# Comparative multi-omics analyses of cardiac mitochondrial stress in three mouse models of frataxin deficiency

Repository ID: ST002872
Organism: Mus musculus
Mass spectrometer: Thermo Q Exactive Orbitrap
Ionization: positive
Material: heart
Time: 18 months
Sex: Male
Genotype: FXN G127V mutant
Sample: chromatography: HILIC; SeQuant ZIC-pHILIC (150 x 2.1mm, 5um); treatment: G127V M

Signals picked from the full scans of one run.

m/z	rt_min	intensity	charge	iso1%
115.095	11.17	7.9e4	-	-
264.048	11.17	7.0e4	-	-
149.023	11.17	5.3e4	-	-
103.131	11.17	4.9e4	-	-
982.200	11.17	3.2e4	-	-
140.011	11.19	1.2e5	-	-
878.200	11.19	1.1e5	1	47
359.169	11.19	6.5e4	-	-
591.104	11.19	4.7e4	-	-
156.138	11.19	4.0e4	-	-
75.055	11.19	2.3e4	-	-
137.065	11.21	2.0e5	-	-
849.199	11.21	5.0e4	-	-
156.066	11.21	3.0e4	-	-
553.119	11.23	9.3e4	-	-
483.187	11.23	3.7e4	-	-
310.057	11.23	3.5e4	-	-
427.106	11.23	3.4e4	-	-
182.093	11.23	3.3e4	-	-
395.161	11.25	1.3e5	-	-
471.141	11.25	5.8e4	-	-
482.198	11.25	5.4e4	-	-
184.096	11.25	5.3e4	-	-
287.037	11.25	5.2e4	-	-
219.098	11.25	4.7e4	-	-
263.050	11.25	4.7e4	-	-
693.101	11.25	4.6e4	-	-
973.216	11.25	3.9e4	-	-
207.124	11.25	3.6e4	-	-
242.127	11.25	3.2e4	-	-
428.179	11.27	2.2e5	1	16
360.150	11.27	1.6e5	-	-
595.159	11.27	1.0e5	-	-
351.188	11.27	9.1e4	-	-
218.114	11.27	6.4e4	-	-
308.120	11.27	6.3e4	-	-
838.220	11.27	6.1e4	-	-
114.071	11.27	5.2e4	-	-
173.129	11.27	4.3e4	-	-
174.076	11.27	4.0e4	-	-
126.091	11.27	3.9e4	-	-
146.118	11.27	3.8e4	-	-
860.199	11.27	3.6e4	-	-
233.059	11.29	2.5e5	-	-
677.137	11.29	2.1e5	-	-
291.065	11.29	8.5e4	-	-
245.059	11.29	5.7e4	-	-
346.038	11.29	5.7e4	-	-
251.185	11.29	5.6e4	-	-
158.118	11.29	3.4e4	-	-
142.032	11.29	3.3e4	-	-
202.108	11.29	3.0e4	-	-
513.140	11.31	2.3e5	1	20
77.021	11.31	9.4e4	-	-
962.239	11.31	6.0e4	-	-
984.218	11.31	4.3e4	-	-
210.113	11.31	3.7e4	-	-
173.092	11.31	2.9e4	-	-
377.099	11.31	2.8e4	-	-
248.170	11.33	9.5e4	-	-
76.021	11.33	8.3e4	-	-
387.065	11.33	8.0e4	-	-
290.080	11.33	7.2e4	-	-
306.076	11.33	7.0e4	-	-
366.144	11.33	6.5e4	-	-
456.201	11.33	3.3e4	-	-
76.020	11.33	3.3e4	-	-
137.100	11.33	3.3e4	-	-
336.141	11.33	2.8e4	-	-
308.067	11.35	1.2e5	-	-
162.022	11.35	1.1e5	-	-
633.192	11.35	5.1e4	-	-
283.042	11.35	4.2e4	-	-
176.071	11.35	3.4e4	-	-
922.257	11.35	3.4e4	-	-
371.087	11.35	3.0e4	-	-
358.074	11.37	6.4e4	-	-
678.140	11.37	5.9e4	-	-
262.151	11.37	4.7e4	-	-
323.102	11.37	4.4e4	-	-
519.180	11.39	2.7e5	1	18
308.106	11.39	1.9e5	-	-
290.087	11.39	1.6e5	-	-
659.140	11.39	9.3e4	-	-
653.122	11.39	9.2e4	-	-
215.223	11.39	8.2e4	-	-
156.042	11.39	4.1e4	-	-
107.070	11.39	4.1e4	-	-
289.162	11.39	3.7e4	-	-
178.087	11.39	3.4e4	-	-
172.133	11.39	2.7e4	-	-
493.092	11.41	2.2e5	-	-
477.114	11.41	1.4e5	1	32
146.165	11.41	1.3e5	-	-
76.076	11.41	6.0e4	-	-
219.109	11.41	5.0e4	-	-
232.129	11.41	4.9e4	-	-
294.228	11.41	4.5e4	-	-
122.086	11.41	4.0e4	-	-
199.108	11.41	3.7e4	-	-
211.097	11.41	3.6e4	-	-
270.101	11.43	1.6e5	-	-
365.106	11.43	1.4e5	-	-
473.162	11.43	1.3e5	-	-
172.072	11.43	1.3e5	-	-
148.097	11.43	8.2e4	-	-
340.081	11.43	6.9e4	-	-
699.118	11.43	6.8e4	-	-
541.162	11.43	6.2e4	-	-
515.074	11.43	5.6e4	-	-
539.088	11.43	5.6e4	-	-
471.182	11.43	5.0e4	-	-
490.177	11.43	4.3e4	-	-
322.070	11.43	3.9e4	-	-
124.052	11.43	3.6e4	-	-
499.094	11.43	3.4e4	-	-
194.118	11.45	2.3e5	-	-
249.108	11.45	1.4e5	-	-
130.044	11.45	1.4e5	-	-
158.081	11.45	9.7e4	-	-
100.112	11.45	8.8e4	-	-
186.034	11.45	7.9e4	-	-
128.082	11.45	7.1e4	-	-
72.081	11.45	6.6e4	-	-
187.108	11.45	6.4e4	-	-
117.102	11.45	6.1e4	-	-
374.037	11.45	5.7e4	-	-
353.108	11.45	4.9e4	-	-
178.123	11.45	4.3e4	-	-
232.040	11.45	4.1e4	-	-
270.148	11.45	4.0e4	-	-
179.082	11.45	3.9e4	-	-
186.016	11.45	3.6e4	-	-
180.102	11.45	3.6e4	-	-
335.064	11.47	2.0e5	-	-
198.043	11.47	1.7e5	-	-
268.060	11.47	1.5e5	-	-
189.087	11.47	1.4e5	-	-
130.054	11.47	1.2e5	-	-
227.034	11.47	1.2e5	-	-
345.096	11.47	8.6e4	-	-
245.074	11.47	8.6e4	-	-
120.056	11.47	8.2e4	-	-
172.116	11.47	7.3e4	-	-
152.038	11.47	6.9e4	-	-
233.051	11.47	6.9e4	-	-
292.083	11.47	6.7e4	-	-
357.123	11.47	5.8e4	-	-
147.055	11.47	5.8e4	-	-
160.097	11.47	5.4e4	-	-
225.196	11.47	5.3e4	-	-
611.187	11.47	5.0e4	-	-
144.139	11.47	4.9e4	-	-
759.222	11.47	4.8e4	-	-
212.085	11.47	4.6e4	-	-
165.102	11.47	4.2e4	-	-
319.072	11.47	4.1e4	-	-
172.061	11.49	1.9e5	-	-
157.080	11.49	1.5e5	-	-
337.080	11.49	1.4e5	-	-
180.087	11.49	9.6e4	-	-
159.158	11.49	8.2e4	-	-
252.144	11.49	7.6e4	-	-
148.499	11.49	5.9e4	-	-
252.083	11.49	5.6e4	-	-
594.400	11.49	5.5e4	-	-
172.097	11.49	5.3e4	-	-
164.067	11.49	5.1e4	-	-
141.102	11.49	5.0e4	-	-
158.118	11.49	4.8e4	-	-
192.066	11.49	4.0e4	-	-
131.034	11.51	2.8e5	-	-
233.150	11.51	1.9e5	-	-
339.077	11.51	1.3e5	-	-
131.047	11.51	8.1e4	-	-
306.093	11.51	8.1e4	-	-
100.039	11.51	7.5e4	-	-
282.118	11.51	6.9e4	-	-
85.028	11.51	6.9e4	-	-
345.084	11.51	6.2e4	-	-
169.986	11.51	5.7e4	-	-
212.106	11.51	5.3e4	-	-
163.087	11.51	4.9e4	-	-
156.102	11.51	4.5e4	-	-
373.322	11.51	4.4e4	-	-
680.125	11.51	4.4e4	-	-
332.095	11.51	2.4e4	-	-
339.065	11.53	2.5e5	1	20
425.045	11.53	1.6e5	-	-
361.060	11.53	1.4e5	-	-
464.137	11.53	1.3e5	-	-
688.115	11.53	1.3e5	-	-
392.034	11.53	1.2e5	-	-
529.174	11.53	9.5e4	-	-
226.038	11.53	8.2e4	-	-
220.025	11.53	7.6e4	-	-
613.179	11.53	7.0e4	-	-
332.039	11.53	6.2e4	-	-
354.285	11.53	6.1e4	-	-
208.064	11.53	5.6e4	-	-
